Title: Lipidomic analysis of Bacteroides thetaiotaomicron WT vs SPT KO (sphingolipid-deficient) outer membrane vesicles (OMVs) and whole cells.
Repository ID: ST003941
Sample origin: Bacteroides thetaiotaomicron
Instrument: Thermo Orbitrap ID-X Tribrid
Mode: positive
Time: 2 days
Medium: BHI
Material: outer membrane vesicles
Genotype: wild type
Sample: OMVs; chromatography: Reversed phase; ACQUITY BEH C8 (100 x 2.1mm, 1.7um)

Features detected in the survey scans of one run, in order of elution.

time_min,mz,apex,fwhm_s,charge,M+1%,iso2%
5.25,738.249,1.1e5,3,-,-,-
5.25,378.924,1.1e5,22,-,-,-
5.25,314.277,1.0e5,3,-,-,-
5.25,456.884,9.5e4,3,-,-,-
5.25,512.416,8.8e4,2,-,-,-
5.25,436.851,8.6e4,3,-,-,-
5.25,248.966,8.6e4,3,-,-,-
5.25,622.282,7.9e4,3,-,-,-
5.25,825.216,7.9e4,3,-,-,-
5.25,478.839,7.7e4,14,-,-,-
5.25,372.907,7.4e4,4,-,-,-
5.25,488.899,7.2e4,53,-,-,-
5.25,736.410,6.8e4,3,-,-,-
5.25,492.855,6.2e4,4,-,-,-
5.25,503.378,5.8e4,3,-,-,-
5.26,336.326,3.5e5,2,1,31,-
5.26,1012.617,3.5e5,2,1,69,28
5.26,313.274,2.5e5,3,-,-,-
5.26,990.635,2.3e5,2,-,-,-
5.26,690.273,2.2e5,2,-,-,-
5.26,682.363,1.4e5,3,1,60,-
5.26,648.798,1.2e5,2,-,-,-
5.26,246.944,1.2e5,5,-,-,-
5.26,319.299,8.8e4,3,-,-,-
5.26,454.851,8.8e4,48,-,-,-
5.26,780.361,8.3e4,3,-,-,-
5.26,644.264,7.2e4,3,-,-,-
5.26,666.332,6.9e4,3,-,-,-
5.26,358.891,5.9e4,23,-,-,-
5.26,556.442,5.5e4,4,-,-,-
5.26,744.265,5.4e4,3,-,-,-
5.26,672.525,3.4e5,3,1,40,-
5.26,331.284,1.4e5,2,-,-,-
5.27,417.337,8.5e4,3,-,-,-
5.27,430.389,6.2e4,2,-,-,-
5.27,945.575,5.5e4,2,-,-,-
5.28,346.908,1.2e5,69,-,-,-
5.28,457.329,2.6e5,3,1,26,-
5.28,918.577,2.2e5,3,1,57,24
5.29,940.560,3.5e5,3,1,53,17
5.29,309.276,5.5e4,4,-,-,-
5.30,265.253,6.9e4,3,-,-,-
5.30,531.274,6.0e4,4,-,-,-
5.30,391.342,4.0e5,3,1,22,-
5.30,435.368,1.6e5,3,1,25,-
5.30,239.149,7.2e4,3,-,-,-
5.31,329.194,3.7e5,5,1,14,7
5.31,338.342,7.9e4,3,1,22,-
5.31,378.335,7.5e4,3,1,26,-
5.32,578.437,1.8e5,7,2,64,-
5.32,425.215,7.6e4,22,-,-,-
5.34,428.911,5.6e4,22,-,-,-
5.35,379.282,8.3e4,3,1,22,-
5.39,406.896,1.1e5,65,-,-,-
5.39,417.337,6.8e4,3,1,28,-
5.40,427.390,1.7e5,3,1,25,-
5.40,449.372,9.3e4,2,1,24,-
5.40,340.394,1.3e5,2,1,23,-
5.41,367.282,1.7e5,4,1,19,-
5.44,381.261,9.4e4,4,1,21,-
5.45,379.282,2.8e5,2,1,22,-
5.45,442.868,6.4e4,22,-,-,-
5.46,385.235,3.6e5,4,1,26,-
5.46,363.253,1.5e5,4,1,24,-
5.46,484.856,6.2e4,27,-,-,-
5.48,392.881,5.9e4,22,-,-,-
5.50,607.960,1.3e5,7,1,17,-
5.50,539.256,6.7e4,3,1,34,-
5.52,327.289,8.1e4,3,1,24,-
5.52,419.208,7.1e4,11,-,-,-
5.52,345.300,6.1e4,3,-,-,-
5.52,607.458,2.2e5,7,1,32,-
5.52,643.469,5.4e4,6,2,53,-
5.54,665.486,1.9e5,3,1,41,10
5.56,444.380,3.8e5,2,1,23,-
5.56,226.180,1.3e5,3,1,22,-
5.56,221.175,6.7e4,3,-,-,-
5.56,424.283,4.1e5,3,1,23,7
5.56,266.173,4.0e5,3,1,13,-
5.56,406.293,3.8e5,3,1,24,-
5.56,243.195,3.1e5,2,1,14,-
5.56,771.646,2.1e5,2,1,46,14
5.56,211.169,1.6e5,3,1,18,-
5.56,334.308,6.1e4,3,-,-,-
5.57,222.183,5.2e4,3,-,-,-
5.58,256.227,5.8e4,3,-,-,-
5.60,547.403,6.1e4,4,1,33,-
5.61,355.332,8.6e4,3,1,28,-
5.62,602.357,1.4e5,2,1,36,-
5.63,597.401,1.5e5,3,1,35,-
5.64,549.144,1.1e5,4,1,21,-
5.64,425.153,2.4e5,3,1,15,-
5.64,431.169,2.4e5,4,1,19,-
5.64,445.185,2.2e5,4,1,22,-
5.64,641.404,1.8e5,2,1,39,-
5.64,493.140,1.7e5,4,1,18,-
5.64,301.211,1.3e5,2,-,-,-
5.64,354.232,1.2e5,3,1,24,-
5.64,649.403,1.1e5,2,1,27,-
5.64,611.114,1.0e5,4,1,24,-
